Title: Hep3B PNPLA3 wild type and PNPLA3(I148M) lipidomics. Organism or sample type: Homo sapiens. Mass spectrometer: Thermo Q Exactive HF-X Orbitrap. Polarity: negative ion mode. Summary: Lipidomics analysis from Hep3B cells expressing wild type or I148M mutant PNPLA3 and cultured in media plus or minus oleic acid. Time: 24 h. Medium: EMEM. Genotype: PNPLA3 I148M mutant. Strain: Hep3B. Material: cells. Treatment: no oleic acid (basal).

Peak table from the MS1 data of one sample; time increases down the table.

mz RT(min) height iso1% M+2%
271.0159 8.83 3.2e5 - -
244.9851 8.83 1.4e5 - -
815.5610 8.83 1.2e5 - -
819.5902 8.83 9.6e4 - -
737.5799 8.83 8.3e4 - -
224.8799 8.83 7.1e4 - -
744.5951 8.83 5.9e4 - -
302.8282 8.83 5.6e4 - -
1023.4797 8.84 1.8e5 - -
407.1685 8.84 1.5e5 - -
899.5639 8.84 6.5e4 - -
1018.4664 8.84 6.2e4 - -
868.5695 8.84 4.5e4 - -
682.6186 8.86 7.3e4 - -
787.4769 8.86 6.9e4 - -
821.5707 8.86 6.8e4 - -
221.1543 8.86 6.8e4 - -
239.0921 8.86 6.6e4 - -
754.5032 8.86 6.5e4 - -
242.9943 8.86 5.1e4 - -
904.6004 8.87 2.1e5 80 -
949.4740 8.87 1.4e5 - -
214.4623 8.87 1.2e5 - -
757.5025 8.87 7.3e4 - -
1085.4497 8.87 6.3e4 81 -
866.5567 8.87 5.6e4 - -
1159.4570 8.87 5.2e4 - -
762.5087 8.87 4.9e4 - -
743.4873 8.89 3.5e5 42 -
749.6022 8.89 3.2e5 55 -
747.6167 8.89 1.7e5 33 -
841.6275 8.89 1.3e5 58 -
743.5956 8.89 1.3e5 - -
898.5602 8.89 1.1e5 - -
819.9631 8.89 7.3e4 - -
791.6129 8.89 6.7e4 - -
312.1719 8.89 6.4e4 - -
409.3112 8.89 3.9e4 - -
694.4300 8.89 3.8e4 - -
955.4923 8.90 3.2e5 43 -
811.5823 8.90 3.0e5 39 -
681.6151 8.90 1.7e5 - -
473.2825 8.90 1.6e5 - -
481.3322 8.90 1.3e5 - -
895.5487 8.90 1.2e5 51 -
839.6185 8.90 1.1e5 - -
861.5931 8.90 1.1e5 - -
1640.0419 8.90 1.0e5 86 -
1017.4621 8.90 9.0e4 - -
1091.4677 8.90 8.6e4 72 -
794.5522 8.90 7.5e4 - -
1024.4838 8.90 7.2e4 - -
280.9829 8.90 7.2e4 - -
204.8795 8.90 5.9e4 - -
204.8846 8.90 5.8e4 - -
210.8836 8.90 5.3e4 - -
882.4759 8.90 5.3e4 - -
831.6447 8.90 5.0e4 - -
483.4415 8.90 5.0e4 - -
212.8813 8.90 4.8e4 - -
302.8329 8.90 4.8e4 - -
297.2433 8.90 4.7e4 - -
227.0922 8.90 4.7e4 - -
297.1619 8.90 4.3e4 - -
239.1286 8.90 3.7e4 - -
205.1305 8.90 3.7e4 - -
829.5926 8.92 1.3e5 57 -
950.4783 8.92 8.4e4 - -
812.7232 8.92 5.4e4 - -
826.3988 8.92 5.4e4 - -
1153.4364 8.92 5.1e4 - -
340.2032 8.92 4.8e4 - -
232.9306 8.92 4.4e4 - -
761.5174 8.92 4.0e4 - -
620.4507 8.93 2.9e5 35 -
552.4632 8.93 1.3e5 40 -
857.5209 8.93 1.2e5 50 -
843.5041 8.93 1.2e5 - -
922.5606 8.93 6.5e4 - -
595.3255 8.93 4.9e4 - -
398.3722 8.93 4.5e4 - -
283.1915 8.93 3.8e4 - -
659.5128 8.95 2.9e5 40 -
248.9726 8.95 2.7e5 - -
710.4767 8.95 1.2e5 - -
1257.7302 8.95 4.9e4 - -
923.4974 8.95 4.6e4 - -
514.8931 8.95 4.4e4 - -
787.5223 8.97 1.8e5 47 -
766.5241 8.97 1.2e5 - -
760.5137 8.97 8.9e4 - -
1067.6582 8.97 3.9e4 - -
956.5620 8.98 1.2e5 52 -
210.9687 8.98 5.0e4 - -
204.9398 8.98 4.6e4 - -
248.8886 8.98 3.5e4 - -
249.9778 8.99 2.2e5 - -
222.8778 8.99 1.7e5 - -
219.8782 8.99 1.3e5 - -
233.9302 8.99 7.9e4 - -
